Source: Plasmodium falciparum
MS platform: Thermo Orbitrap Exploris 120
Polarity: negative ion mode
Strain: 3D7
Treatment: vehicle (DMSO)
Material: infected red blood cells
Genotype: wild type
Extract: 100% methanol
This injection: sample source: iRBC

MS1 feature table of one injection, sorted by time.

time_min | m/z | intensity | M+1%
18.17 | 921.677 | 1.4e5 | -
18.17 | 407.265 | 1.3e5 | -
18.17 | 82.839 | 9.4e4 | -
18.19 | 353.200 | 7.8e5 | -
18.19 | 732.521 | 7.7e5 | -
18.19 | 718.487 | 6.7e5 | 24
18.19 | 196.867 | 6.5e5 | -
18.19 | 677.443 | 6.1e5 | 49
18.19 | 82.727 | 5.7e5 | -
18.19 | 299.259 | 4.3e5 | -
18.19 | 903.666 | 4.2e5 | 56
18.19 | 632.173 | 3.8e5 | -
18.19 | 583.408 | 3.4e5 | -
18.19 | 206.163 | 2.7e5 | -
18.19 | 236.129 | 2.6e5 | -
18.19 | 488.272 | 2.3e5 | -
18.19 | 248.973 | 2.3e5 | -
18.19 | 677.460 | 2.3e5 | -
18.19 | 236.125 | 2.3e5 | -
18.19 | 388.286 | 2.1e5 | -
18.19 | 319.195 | 2.1e5 | -
18.19 | 597.423 | 1.7e5 | -
18.19 | 246.150 | 1.6e5 | -
18.19 | 369.251 | 1.5e5 | -
18.19 | 997.735 | 1.5e5 | -
18.19 | 106.189 | 1.5e5 | -
18.19 | 81.282 | 1.4e5 | -
18.19 | 117.938 | 1.4e5 | -
18.19 | 511.350 | 1.3e5 | -
18.19 | 659.395 | 1.2e5 | -
18.19 | 303.233 | 1.2e5 | -
18.19 | 263.169 | 1.1e5 | -
18.20 | 237.124 | 7.9e5 | 22
18.20 | 512.345 | 7.0e5 | -
18.20 | 309.174 | 6.5e5 | 24
18.20 | 125.899 | 5.9e5 | -
18.20 | 277.176 | 4.8e5 | -
18.20 | 761.511 | 4.0e5 | 45
18.20 | 127.897 | 3.7e5 | -
18.20 | 329.288 | 3.3e5 | -
18.20 | 213.161 | 2.7e5 | -
18.20 | 285.244 | 2.2e5 | -
18.20 | 677.467 | 2.1e5 | -
18.20 | 805.537 | 2.0e5 | -
18.20 | 218.828 | 2.0e5 | -
18.20 | 715.471 | 1.9e5 | -
18.20 | 325.185 | 1.8e5 | -
18.20 | 285.182 | 1.4e5 | -
18.20 | 705.473 | 1.2e5 | -
18.22 | 965.666 | 4.7e5 | 59
18.22 | 958.695 | 2.8e5 | -
18.22 | 494.335 | 2.7e5 | -
18.22 | 255.243 | 2.5e5 | -
18.22 | 420.227 | 2.0e5 | 57
18.22 | 107.746 | 9.7e4 | -
18.23 | 75.390 | 8.2e5 | -
18.23 | 984.723 | 7.4e5 | 33
18.23 | 400.253 | 7.0e5 | -
18.23 | 82.279 | 5.6e5 | -
18.23 | 84.173 | 5.4e5 | -
18.23 | 269.249 | 5.1e5 | -
18.23 | 746.537 | 4.9e5 | 45
18.23 | 261.138 | 4.3e5 | -
18.23 | 776.478 | 4.0e5 | -
18.23 | 320.235 | 3.7e5 | -
18.23 | 482.329 | 2.7e5 | -
18.23 | 91.040 | 1.9e5 | -
18.23 | 242.221 | 1.8e5 | -
18.23 | 439.329 | 1.8e5 | -
18.23 | 263.134 | 1.4e5 | -
18.23 | 75.501 | 1.3e5 | -
18.23 | 222.158 | 1.1e5 | -
18.25 | 367.224 | 5.3e5 | 35
18.25 | 227.168 | 1.8e5 | -
18.25 | 499.204 | 1.3e5 | -
18.25 | 678.449 | 1.2e5 | -
18.25 | 131.035 | 1.1e5 | -
18.25 | 489.313 | 9.6e4 | -
18.26 | 268.167 | 1.6e5 | -
18.26 | 716.524 | 1.2e5 | -
18.26 | 185.155 | 1.2e5 | -
18.26 | 225.167 | 1.2e5 | -
18.26 | 93.020 | 1.1e5 | -
18.26 | 513.831 | 1.0e5 | -
18.26 | 773.573 | 8.4e4 | -
18.28 | 125.900 | 6.8e5 | -
18.28 | 788.545 | 1.0e5 | -
18.29 | 967.670 | 8.3e4 | -
18.29 | 92.022 | 6.6e4 | -
18.31 | 732.530 | 3.1e5 | -
18.31 | 204.872 | 1.9e5 | -
18.31 | 169.834 | 1.7e5 | -
18.31 | 246.150 | 1.2e5 | -
18.31 | 777.481 | 8.9e4 | -
18.32 | 316.727 | 1.9e5 | -
18.34 | 844.559 | 3.5e5 | 49
18.34 | 800.412 | 9.2e4 | -
18.35 | 385.731 | 3.5e5 | -
18.35 | 115.940 | 2.7e5 | -
18.35 | 219.864 | 2.5e5 | -
18.35 | 167.837 | 2.3e5 | -
18.35 | 376.730 | 2.2e5 | -
18.35 | 227.794 | 1.2e5 | -
18.35 | 589.328 | 1.1e5 | -
18.35 | 716.475 | 7.5e4 | -
18.35 | 572.562 | 7.1e4 | -
18.35 | 563.596 | 6.3e4 | -
18.37 | 618.391 | 5.5e5 | 36
18.37 | 383.732 | 4.8e5 | -
18.37 | 198.865 | 2.8e5 | -
18.37 | 381.734 | 2.6e5 | -
18.37 | 221.862 | 2.1e5 | -
18.37 | 472.665 | 1.5e5 | -
18.37 | 587.201 | 1.4e5 | -
18.37 | 585.204 | 1.3e5 | -
18.37 | 114.934 | 9.7e4 | -
18.37 | 570.267 | 9.6e4 | -
18.37 | 574.244 | 7.3e4 | -
18.39 | 283.801 | 5.8e5 | -
18.39 | 745.513 | 4.8e5 | 57
18.39 | 392.698 | 4.2e5 | -
18.39 | 374.732 | 2.9e5 | -
18.39 | 390.700 | 2.5e5 | -
18.39 | 403.662 | 1.9e5 | -
18.39 | 372.734 | 1.6e5 | -
18.39 | 387.729 | 1.1e5 | -
18.39 | 662.417 | 1.0e5 | -
18.39 | 465.663 | 9.0e4 | -
18.39 | 986.561 | 8.9e4 | -
18.39 | 463.665 | 8.3e4 | -
18.39 | 717.527 | 6.5e4 | -
18.39 | 378.728 | 6.4e4 | -
18.40 | 535.290 | 4.8e5 | 24
18.40 | 888.585 | 3.6e5 | 52
18.40 | 481.631 | 1.4e5 | -
18.40 | 298.796 | 1.2e5 | -
18.40 | 592.347 | 1.0e5 | -
18.40 | 93.021 | 9.6e4 | -
18.40 | 474.664 | 9.4e4 | -
18.40 | 479.633 | 6.5e4 | -
18.42 | 476.626 | 7.6e4 | -
18.42 | 78.959 | 6.3e4 | -
18.43 | 285.799 | 8.0e5 | -
18.43 | 385.696 | 4.2e5 | -
18.43 | 394.696 | 3.8e5 | -
18.43 | 820.571 | 3.0e5 | -
18.43 | 307.761 | 2.2e5 | -
18.43 | 387.694 | 1.8e5 | -
18.43 | 474.628 | 1.7e5 | -
18.43 | 472.630 | 1.6e5 | -
18.43 | 396.694 | 1.4e5 | -
18.43 | 483.629 | 1.4e5 | -
18.43 | 492.594 | 1.1e5 | -
18.43 | 134.866 | 8.2e4 | -
18.43 | 399.666 | 7.8e4 | -
18.43 | 563.561 | 6.4e4 | -
18.45 | 223.798 | 7.3e5 | -
18.45 | 221.800 | 6.6e5 | -
18.45 | 383.698 | 4.6e5 | -
18.45 | 312.731 | 4.6e5 | -
18.45 | 225.796 | 4.5e5 | -
18.45 | 287.798 | 3.8e5 | -
18.45 | 314.729 | 3.5e5 | -
18.45 | 310.733 | 2.7e5 | -
18.45 | 381.700 | 2.1e5 | -
18.45 | 298.761 | 1.9e5 | -
18.45 | 401.664 | 1.6e5 | -
18.45 | 405.659 | 9.7e4 | -
18.45 | 485.627 | 7.2e4 | -
18.45 | 213.838 | 6.5e4 | -
18.46 | 203.834 | 6.5e5 | -
18.46 | 292.767 | 6.3e5 | -
18.46 | 296.763 | 6.1e5 | -
18.46 | 105.936 | 5.8e5 | -
18.46 | 114.939 | 7.4e4 | -
18.48 | 132.868 | 2.5e5 | -
18.48 | 107.934 | 2.4e5 | -
18.49 | 205.832 | 6.4e5 | -
18.49 | 207.830 | 2.2e5 | -
18.51 | 134.865 | 1.2e5 | -
18.51 | 123.045 | 7.3e4 | -
18.51 | 136.863 | 7.3e4 | -
18.52 | 377.142 | 2.6e5 | -
18.52 | 82.954 | 7.9e4 | -
18.54 | 308.057 | 2.2e5 | -
18.55 | 848.603 | 1.5e5 | -
18.57 | 821.575 | 1.5e5 | -
18.57 | 93.020 | 7.5e4 | -
18.58 | 93.034 | 1.6e5 | -
18.66 | 93.020 | 6.6e4 | -
18.71 | 873.671 | 1.0e5 | -
18.77 | 123.902 | 7.5e5 | -
18.77 | 849.606 | 7.6e4 | -
18.81 | 253.086 | 1.6e5 | -
18.92 | 93.020 | 6.5e4 | -
18.98 | 123.902 | 6.5e5 | -
19.00 | 273.076 | 9.5e4 | -
19.03 | 777.454 | 2.3e5 | 44
19.03 | 93.020 | 7.5e4 | -
19.07 | 100.946 | 5.4e5 | -
19.24 | 93.020 | 7.2e4 | -
19.47 | 114.936 | 7.0e5 | -
19.47 | 121.041 | 7.5e4 | -
19.52 | 123.902 | 4.9e5 | -
19.58 | 93.020 | 6.8e4 | -
19.67 | 114.936 | 6.1e5 | -
19.67 | 93.020 | 8.4e4 | -
19.67 | 255.242 | 6.4e4 | -
19.73 | 114.936 | 5.6e5 | -
19.76 | 121.041 | 7.9e4 | -
19.76 | 451.349 | 6.5e4 | -
19.78 | 123.902 | 4.2e5 | -
19.78 | 93.020 | 6.6e4 | -
19.82 | 114.936 | 6.3e5 | -
19.87 | 93.020 | 7.5e4 | -
19.93 | 165.041 | 2.0e5 | -
19.96 | 93.020 | 7.3e4 | -
19.99 | 114.936 | 4.8e5 | -
20.00 | 111.000 | 3.0e5 | -
20.07 | 123.902 | 4.0e5 | -
20.07 | 451.349 | 6.6e4 | -
20.14 | 451.308 | 6.4e4 | -
20.34 | 93.020 | 6.9e4 | -
20.57 | 114.936 | 4.7e5 | -
20.74 | 451.312 | 6.6e4 | -
20.87 | 451.349 | 6.6e4 | -
